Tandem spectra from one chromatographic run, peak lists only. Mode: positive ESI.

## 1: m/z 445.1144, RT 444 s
[73.011,26] | [91.026,9] | [147.040,24] | [149.020,70] | [150.023,11] | [167.032,50] | [207.013,23] | [208.015,7] | [225.025,53] | [226.027,11] | [227.021,9] | [239.080,9] | [284.996,12] | [299.049,12] | [324.972,25] | [341.007,42] | [342.006,21] | [342.991,18] | [344.980,8] | [359.020,100] | [360.021,37] | [361.018,16]

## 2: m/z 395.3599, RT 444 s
[93.037,18] | [95.053,33] | [105.038,26] | [107.055,24] | [109.069,15] | [117.039,20] | [131.059,14] | [133.074,46] | [135.091,16] | [143.060,16] | [145.075,85] | [147.090,41] | [148.094,18] | [149.105,15] | [157.077,34] | [159.092,100] | [161.108,36] | [173.111,22] | [187.126,16] | [199.130,25] | [213.146,22] | [395.359,86]

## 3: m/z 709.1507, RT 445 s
[181.134,1] | [200.931,1] | [223.044,2] | [298.093,1] | [355.062,1] | [356.063,3] | [357.056,3] | [359.022,1] | [573.140,3] | [628.482,1] | [651.371,1] | [671.389,1] | [705.514,16] | [706.516,14] | [707.174,5] | [707.379,1] | [707.432,1] | [707.474,2] | [707.522,6] | [709.151,100]

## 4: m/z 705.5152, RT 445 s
[149.022,5] | [184.869,6] | [223.045,20] | [267.976,4] | [281.038,6] | [284.992,5] | [299.052,6] | [300.046,9] | [301.044,6] | [355.057,28] | [356.066,7] | [357.059,5] | [371.094,5] | [429.080,14] | [499.131,6] | [500.130,7] | [523.371,4] | [559.138,5] | [667.374,5] | [703.349,4] | [703.440,6] | [705.512,100]

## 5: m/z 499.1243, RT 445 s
[158.940,1] | [223.047,2] | [225.023,3] | [226.031,2] | [227.023,2] | [237.062,5] | [238.065,2] | [239.061,8] | [240.062,2] | [283.042,1] | [300.050,1] | [301.044,2] | [302.048,1] | [343.001,1] | [344.005,1] | [359.010,1] | [360.021,1] | [361.019,3] | [362.018,3] | [363.010,1] | [431.081,1] | [499.124,100]

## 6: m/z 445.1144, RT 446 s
[73.011,26] | [91.025,13] | [147.041,32] | [149.020,61] | [150.022,6] | [167.032,57] | [168.035,10] | [207.012,10] | [223.046,8] | [225.025,58] | [226.026,13] | [227.013,7] | [299.049,9] | [324.977,15] | [325.974,7] | [341.008,50] | [342.007,14] | [342.992,22] | [343.984,9] | [359.020,100] | [360.020,33] | [361.017,19]

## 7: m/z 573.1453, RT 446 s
[128.923,5] | [133.073,6] | [184.866,4] | [313.083,3] | [315.073,4] | [357.062,3] | [371.080,3] | [372.080,3] | [445.282,3] | [493.429,4] | [571.307,6] | [573.145,100]

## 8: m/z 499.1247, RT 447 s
[90.945,6] | [184.870,7] | [225.023,5] | [227.019,6] | [237.064,6] | [239.059,6] | [342.997,5] | [361.020,5] | [362.014,4] | [461.310,4] | [497.255,3] | [497.346,3] | [499.123,100]

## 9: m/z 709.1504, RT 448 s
[64.940,1] | [95.053,1] | [115.056,1] | [223.045,2] | [259.150,1] | [286.992,1] | [299.053,1] | [301.048,1] | [355.061,2] | [356.058,1] | [357.059,2] | [358.046,1] | [375.070,1] | [653.384,1] | [671.379,1] | [706.356,1] | [706.549,1] | [707.172,3] | [707.287,1] | [707.365,1] | [707.509,1] | [709.151,100]

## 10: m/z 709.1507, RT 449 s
[121.073,1] | [123.054,1] | [123.088,1] | [142.915,1] | [149.024,1] | [184.868,1] | [223.045,1] | [224.048,1] | [225.027,1] | [355.062,2] | [356.062,1] | [357.061,1] | [548.473,1] | [559.128,1] | [595.384,1] | [653.386,1] | [691.145,1] | [692.144,1] | [706.531,1] | [707.168,2] | [707.341,1] | [709.151,100]

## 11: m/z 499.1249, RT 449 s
[184.867,8] | [225.023,6] | [226.092,5] | [361.006,5] | [371.234,8] | [399.265,6] | [496.506,5] | [499.124,100]

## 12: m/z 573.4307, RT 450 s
[107.057,6] | [113.999,4] | [184.869,4] | [571.306,4] | [573.432,100]

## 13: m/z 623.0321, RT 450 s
[125.963,4] | [269.922,4] | [274.920,4] | [289.929,7] | [290.915,4] | [291.928,4] | [331.943,11] | [351.951,7] | [353.947,5] | [393.962,21] | [413.969,9] | [415.966,12] | [455.983,18] | [457.979,7] | [475.989,20] | [477.985,28] | [478.986,4] | [540.005,84] | [541.008,10] | [558.014,30] | [623.032,100]

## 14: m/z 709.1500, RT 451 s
[140.041,5] | [176.093,4] | [200.930,4] | [536.465,5] | [547.465,18] | [548.475,13] | [607.389,4] | [653.377,7] | [705.344,6] | [706.357,4] | [707.163,21] | [707.278,5] | [707.365,12] | [707.490,6] | [709.149,100]

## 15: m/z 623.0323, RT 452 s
[269.923,4] | [289.931,5] | [291.926,4] | [331.943,12] | [351.949,7] | [393.962,19] | [395.957,4] | [413.970,13] | [415.966,13] | [455.982,18] | [457.979,8] | [475.989,20] | [477.986,35] | [540.005,90] | [541.007,10] | [558.014,28] | [559.021,4] | [623.032,100]

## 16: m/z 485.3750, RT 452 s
[128.927,5] | [184.867,12] | [283.248,7] | [346.782,7] | [485.377,100]

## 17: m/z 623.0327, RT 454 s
[269.922,4] | [289.929,6] | [290.915,4] | [331.944,10] | [351.950,8] | [353.946,6] | [393.962,19] | [395.963,4] | [413.970,13] | [415.966,12] | [455.982,17] | [457.980,5] | [475.990,20] | [477.985,31] | [478.986,4] | [540.004,81] | [541.008,9] | [558.016,26] | [623.031,100]

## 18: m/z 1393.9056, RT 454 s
[157.024,3] | [224.154,2] | [281.197,2] | [381.225,2] | [1391.891,8] | [1393.909,100]

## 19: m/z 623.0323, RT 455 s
[287.935,4] | [289.931,5] | [331.943,9] | [333.938,4] | [351.949,8] | [393.963,19] | [413.972,12] | [415.965,11] | [455.982,17] | [457.979,6] | [475.990,17] | [477.984,28] | [540.004,78] | [541.008,8] | [558.015,27] | [623.032,100]

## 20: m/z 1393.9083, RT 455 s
[121.073,1] | [187.096,1] | [223.152,3] | [226.933,1] | [237.168,1] | [247.154,1] | [279.181,1] | [297.222,1] | [709.464,2] | [1167.701,1] | [1168.716,1] | [1390.854,1] | [1391.880,2] | [1393.905,100]

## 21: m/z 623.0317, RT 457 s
[125.964,4] | [269.922,5] | [287.936,5] | [289.930,6] | [290.916,4] | [291.925,4] | [331.943,9] | [333.941,4] | [351.952,7] | [353.945,4] | [393.965,21] | [413.973,12] | [415.966,10] | [455.983,16] | [457.980,5] | [475.989,20] | [477.985,31] | [478.984,4] | [540.004,84] | [541.005,9] | [558.016,33] | [623.032,100]

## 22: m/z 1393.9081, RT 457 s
[123.057,1] | [223.149,1] | [279.220,1] | [675.421,1] | [707.455,1] | [709.456,1] | [710.458,1] | [1361.874,1] | [1391.893,2] | [1393.908,100]

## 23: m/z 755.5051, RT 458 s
[142.914,14] | [184.052,6] | [429.202,5] | [559.124,11] | [560.130,7] | [594.463,11] | [640.481,14] | [675.493,16] | [685.322,7] | [717.308,5] | [752.496,56] | [752.998,59] | [753.497,27] | [753.999,10] | [755.504,100]

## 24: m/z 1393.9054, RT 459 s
[107.054,3] | [123.052,2] | [147.091,3] | [181.100,3] | [183.115,5] | [191.124,3] | [205.138,2] | [223.151,6] | [267.215,5] | [466.222,2] | [1390.880,3] | [1391.880,16] | [1393.909,100]

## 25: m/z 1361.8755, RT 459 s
[205.141,2] | [209.060,2] | [443.319,2] | [693.426,2] | [1079.661,2] | [1361.877,100]

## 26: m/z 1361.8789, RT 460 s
[554.364,3] | [803.546,3] | [983.645,3] | [1361.885,100]

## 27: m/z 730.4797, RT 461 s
[144.052,2] | [149.019,3] | [239.080,4] | [261.130,3] | [284.995,2] | [299.045,3] | [330.825,3] | [415.025,2] | [419.990,3] | [730.479,100]

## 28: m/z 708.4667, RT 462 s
[125.909,1] | [133.054,1] | [151.085,1] | [184.866,1] | [188.086,2] | [218.903,1] | [375.189,1] | [457.308,1] | [541.008,1] | [648.464,1] | [670.374,1] | [671.435,1] | [705.351,11] | [705.507,2] | [706.354,7] | [706.524,2] | [708.465,100]

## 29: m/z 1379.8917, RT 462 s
[124.056,5] | [226.938,6] | [994.157,4] | [1375.945,4] | [1376.891,5] | [1377.854,5] | [1377.917,6] | [1379.888,100]

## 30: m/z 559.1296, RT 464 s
[223.047,3] | [224.046,3] | [225.048,3] | [226.044,2] | [284.994,2] | [301.055,3] | [357.055,4] | [358.061,2] | [543.509,2] | [557.412,2] | [559.130,100]

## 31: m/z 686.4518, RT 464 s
[89.027,2] | [142.911,2] | [144.050,3] | [162.884,1] | [175.108,2] | [204.078,1] | [301.175,2] | [385.356,1] | [489.239,1] | [547.299,1] | [559.128,1] | [567.437,2] | [603.421,3] | [604.416,2] | [605.416,5] | [633.152,2] | [651.371,2] | [683.317,3] | [684.416,2] | [686.451,100]

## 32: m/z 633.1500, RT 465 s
[73.010,1] | [223.046,3] | [224.047,1] | [225.039,2] | [227.024,1] | [281.039,1] | [283.034,1] | [284.996,1] | [285.997,1] | [286.994,1] | [299.050,2] | [300.051,1] | [301.046,1] | [355.060,3] | [356.060,3] | [357.059,6] | [358.056,1] | [359.021,1] | [360.018,1] | [361.018,1] | [373.090,1] | [633.150,100]

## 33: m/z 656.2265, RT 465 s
[142.911,10] | [167.032,13] | [211.002,10] | [223.045,45] | [225.023,11] | [239.075,11] | [266.985,16] | [284.994,17] | [285.997,12] | [297.073,12] | [299.049,27] | [355.061,100] | [356.062,28] | [357.062,14] | [359.021,21] | [371.094,30] | [372.089,9] | [373.087,12] | [429.081,14] | [467.096,18] | [541.118,10] | [653.374,11]

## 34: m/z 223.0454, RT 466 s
[73.011,4] | [132.986,2] | [150.999,5] | [169.011,7] | [189.002,3] | [190.980,68] | [191.981,9] | [192.977,6] | [194.974,2] | [196.955,5] | [207.013,86] | [208.013,10] | [208.992,100] | [209.993,13] | [210.990,7] | [214.968,3]

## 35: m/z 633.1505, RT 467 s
[73.010,1] | [223.046,3] | [224.046,1] | [225.039,2] | [227.023,1] | [268.982,1] | [281.038,1] | [283.035,1] | [284.996,2] | [285.997,1] | [286.995,2] | [299.050,2] | [300.050,1] | [301.047,2] | [355.061,3] | [356.062,3] | [357.059,6] | [358.059,2] | [359.020,1] | [361.017,1] | [373.090,1] | [633.151,100]

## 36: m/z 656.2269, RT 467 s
[149.021,10] | [167.031,6] | [211.001,6] | [223.046,33] | [224.048,6] | [225.026,6] | [239.079,12] | [266.984,9] | [281.036,11] | [284.997,35] | [285.996,8] | [299.049,31] | [355.060,100] | [356.061,32] | [357.059,25] | [359.018,17] | [360.021,8] | [371.092,27] | [372.094,6] | [429.082,14] | [467.097,8] | [541.117,8]

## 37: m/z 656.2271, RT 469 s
[73.011,8] | [149.019,8] | [167.031,9] | [223.045,32] | [224.046,9] | [225.026,12] | [239.079,15] | [266.983,11] | [281.036,12] | [284.997,39] | [285.998,8] | [299.050,31] | [300.050,11] | [355.061,100] | [356.061,41] | [357.059,24] | [359.019,20] | [360.019,7] | [371.093,21] | [372.093,9] | [429.083,11] | [467.096,13]

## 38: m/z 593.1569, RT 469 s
[73.011,18] | [147.040,9] | [149.020,22] | [167.032,19] | [221.066,23] | [239.078,44] | [240.079,9] | [266.985,30] | [267.985,8] | [281.037,19] | [284.996,79] | [285.997,20] | [286.994,11] | [299.049,50] | [300.050,14] | [303.008,8] | [344.966,10] | [355.060,100] | [356.061,35] | [357.059,19] | [400.977,13] | [418.989,15]

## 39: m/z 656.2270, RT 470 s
[149.020,8] | [207.013,7] | [211.000,14] | [223.045,27] | [225.027,8] | [284.996,30] | [286.993,7] | [299.050,32] | [301.045,7] | [341.008,8] | [355.060,100] | [356.062,23] | [357.057,19] | [359.019,17] | [360.021,7] | [371.095,22] | [372.093,10] | [429.080,10] | [467.099,16] | [468.103,10] | [469.099,7] | [541.121,9]

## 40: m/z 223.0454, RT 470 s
[73.012,4] | [132.987,4] | [150.999,3] | [164.961,2] | [169.012,7] | [180.958,3] | [189.002,3] | [190.980,81] | [191.981,8] | [192.978,5] | [196.955,6] | [207.013,81] | [208.014,11] | [208.993,100] | [209.993,15] | [210.988,9] | [214.968,3]

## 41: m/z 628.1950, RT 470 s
[73.011,6] | [149.020,6] | [223.046,52] | [224.047,9] | [225.026,20] | [266.985,13] | [281.038,13] | [284.996,38] | [285.996,10] | [297.069,7] | [299.049,43] | [300.049,12] | [301.047,7] | [341.008,9] | [355.061,100] | [356.061,36] | [357.058,19] | [359.020,23] | [360.020,7] | [371.093,19] | [372.092,7] | [429.082,10]

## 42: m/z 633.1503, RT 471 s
[223.045,3] | [224.047,1] | [225.041,2] | [226.028,1] | [227.025,1] | [268.982,1] | [281.037,1] | [283.034,1] | [284.995,2] | [285.997,1] | [286.995,1] | [299.051,2] | [300.052,1] | [301.047,2] | [355.060,3] | [356.061,3] | [357.059,6] | [358.057,2] | [361.017,1] | [373.090,1] | [431.083,1] | [633.150,100]

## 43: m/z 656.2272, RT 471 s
[136.975,9] | [149.022,13] | [167.033,19] | [211.001,16] | [223.046,48] | [224.048,11] | [225.024,16] | [239.077,10] | [281.036,19] | [284.996,18] | [299.050,26] | [301.049,10] | [355.061,100] | [356.061,44] | [357.066,25] | [359.017,24] | [360.016,10] | [371.093,34] | [372.093,11] | [373.086,11] | [467.095,22] | [541.117,15]

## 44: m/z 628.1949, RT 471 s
[167.032,7] | [223.045,49] | [224.047,10] | [225.025,22] | [266.984,11] | [281.038,13] | [284.996,38] | [285.997,8] | [286.994,6] | [297.071,7] | [299.049,43] | [300.050,11] | [301.047,6] | [341.008,7] | [355.060,100] | [356.061,34] | [357.059,20] | [359.019,23] | [360.020,8] | [371.092,19] | [372.093,7] | [429.082,9]

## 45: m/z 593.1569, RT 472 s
[73.011,14] | [149.020,23] | [167.033,18] | [221.065,23] | [239.079,41] | [240.080,9] | [266.985,27] | [267.985,7] | [281.038,18] | [284.996,77] | [285.996,17] | [286.995,13] | [299.050,49] | [300.050,14] | [303.007,9] | [344.967,11] | [355.060,100] | [356.060,33] | [357.058,19] | [400.978,15] | [415.026,8] | [418.989,18]

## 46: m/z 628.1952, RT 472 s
[73.011,9] | [149.019,8] | [167.032,7] | [223.046,52] | [224.046,11] | [225.026,27] | [266.984,14] | [281.038,16] | [284.996,43] | [285.997,8] | [299.050,47] | [300.049,13] | [341.008,11] | [355.060,100] | [356.061,37] | [357.058,18] | [359.020,26] | [360.018,8] | [371.092,19] | [372.094,8] | [373.083,7] | [429.083,7]

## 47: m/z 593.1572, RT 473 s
[73.011,17] | [147.038,7] | [149.019,18] | [167.031,21] | [221.065,23] | [239.078,48] | [240.078,9] | [266.984,27] | [281.036,16] | [282.038,7] | [284.997,88] | [285.998,26] | [286.991,9] | [299.050,49] | [300.050,18] | [303.006,8] | [344.967,11] | [355.060,100] | [356.061,36] | [357.058,21] | [400.979,9] | [418.989,16]

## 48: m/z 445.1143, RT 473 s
[73.011,20] | [91.026,8] | [147.039,32] | [149.020,39] | [150.020,7] | [167.032,46] | [184.866,9] | [207.014,16] | [225.025,65] | [226.025,9] | [227.022,9] | [284.996,6] | [299.049,9] | [324.976,26] | [341.008,50] | [342.008,8] | [342.990,19] | [344.981,6] | [355.062,6] | [359.020,100] | [360.020,45] | [361.017,12]

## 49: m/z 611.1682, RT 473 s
[73.010,8] | [149.019,6] | [167.032,7] | [223.046,34] | [224.047,6] | [225.026,17] | [266.984,16] | [281.037,6] | [284.996,43] | [285.997,10] | [286.994,6] | [299.049,21] | [300.049,6] | [341.008,8] | [355.061,100] | [356.061,33] | [357.059,19] | [359.019,20] | [360.019,7] | [371.092,21] | [372.093,7] | [429.082,6]

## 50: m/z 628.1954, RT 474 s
[73.010,10] | [149.019,6] | [167.032,6] | [223.046,54] | [224.046,9] | [225.026,23] | [266.985,13] | [281.037,17] | [284.997,43] | [285.997,10] | [297.069,7] | [299.050,55] | [300.049,12] | [301.045,9] | [341.008,11] | [355.060,100] | [356.061,33] | [357.058,21] | [359.019,20] | [360.018,9] | [371.092,21] | [429.083,9]

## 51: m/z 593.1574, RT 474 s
[73.011,25] | [149.020,28] | [167.033,32] | [184.866,15] | [221.067,18] | [239.077,52] | [240.082,12] | [266.984,36] | [267.986,13] | [281.037,19] | [284.996,89] | [285.995,24] | [286.994,15] | [299.049,77] | [300.046,12] | [344.971,12] | [355.060,100] | [356.059,48] | [357.061,30] | [400.978,15] | [418.986,17] | [419.986,18]

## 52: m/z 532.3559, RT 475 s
[73.011,2] | [89.028,2] | [184.866,3] | [185.866,2] | [223.044,2] | [225.022,2] | [226.861,2] | [226.934,2] | [282.268,2] | [284.999,8] | [299.049,2] | [355.061,9] | [529.395,2] | [532.353,100]

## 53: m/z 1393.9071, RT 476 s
[145.076,1] | [183.116,1] | [185.019,1] | [205.140,1] | [303.223,1] | [495.325,1] | [633.147,1] | [635.160,1] | [709.459,1] | [1111.692,1] | [1393.907,100]

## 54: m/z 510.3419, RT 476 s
[184.864,3] | [256.250,5] | [283.254,2] | [407.834,3] | [507.302,2] | [507.394,2] | [508.433,2] | [510.342,100]

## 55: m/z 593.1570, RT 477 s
[73.011,22] | [147.039,15] | [149.019,20] | [167.032,28] | [184.868,11] | [221.068,20] | [222.066,9] | [239.077,49] | [266.984,26] | [281.035,22] | [284.996,60] | [285.998,24] | [286.995,21] | [299.048,60] | [300.051,18] | [303.009,10] | [355.060,100] | [356.063,35] | [357.061,23] | [400.977,21] | [418.990,17] | [420.994,9]

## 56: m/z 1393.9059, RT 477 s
[95.015,1] | [123.052,1] | [213.110,2] | [215.147,2] | [223.148,2] | [429.294,1] | [566.147,1] | [636.154,2] | [1393.906,100]

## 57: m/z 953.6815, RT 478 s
[184.866,1] | [223.156,2] | [284.801,1] | [314.202,2] | [633.155,2] | [634.160,2] | [649.351,1] | [950.489,2] | [951.670,2] | [953.682,100]

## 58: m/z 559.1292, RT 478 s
[80.914,2] | [175.128,2] | [184.866,6] | [210.011,2] | [225.041,4] | [227.015,2] | [301.052,3] | [356.060,3] | [357.061,5] | [358.060,3] | [373.080,2] | [557.437,3] | [559.130,100]

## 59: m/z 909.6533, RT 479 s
[359.017,1] | [547.295,1] | [633.150,1] | [634.142,1] | [635.144,1] | [653.388,1] | [672.368,1] | [905.722,1] | [908.088,1] | [909.654,100]

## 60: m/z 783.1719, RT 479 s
[184.057,1] | [184.867,2] | [195.033,1] | [223.048,2] | [284.997,1] | [291.080,1] | [299.049,1] | [347.780,1] | [355.061,2] | [356.063,2] | [357.058,2] | [393.288,1] | [413.260,1] | [430.889,1] | [432.097,1] | [563.126,1] | [750.557,1] | [781.201,6] | [781.341,1] | [783.171,100]

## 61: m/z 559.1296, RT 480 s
[123.090,3] | [128.927,3] | [158.939,3] | [184.868,7] | [223.048,4] | [224.040,3] | [225.024,4] | [226.045,4] | [226.859,2] | [227.023,3] | [285.801,4] | [286.996,5] | [299.048,5] | [301.045,5] | [357.062,5] | [557.416,5] | [557.469,3] | [559.128,100]

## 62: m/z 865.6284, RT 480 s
[337.025,1] | [369.780,1] | [729.929,1] | [862.164,1] | [863.598,1] | [865.628,100]

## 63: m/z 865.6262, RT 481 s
[89.030,1] | [90.943,1] | [101.035,1] | [181.149,1] | [184.870,1] | [336.916,1] | [393.291,1] | [410.246,1] | [413.257,1] | [446.708,1] | [862.173,1] | [863.112,1] | [863.188,1] | [863.557,1] | [863.604,1] | [865.625,100]

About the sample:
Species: Rivulariaceae (cyanobacteria)
Mass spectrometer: maXis
Sample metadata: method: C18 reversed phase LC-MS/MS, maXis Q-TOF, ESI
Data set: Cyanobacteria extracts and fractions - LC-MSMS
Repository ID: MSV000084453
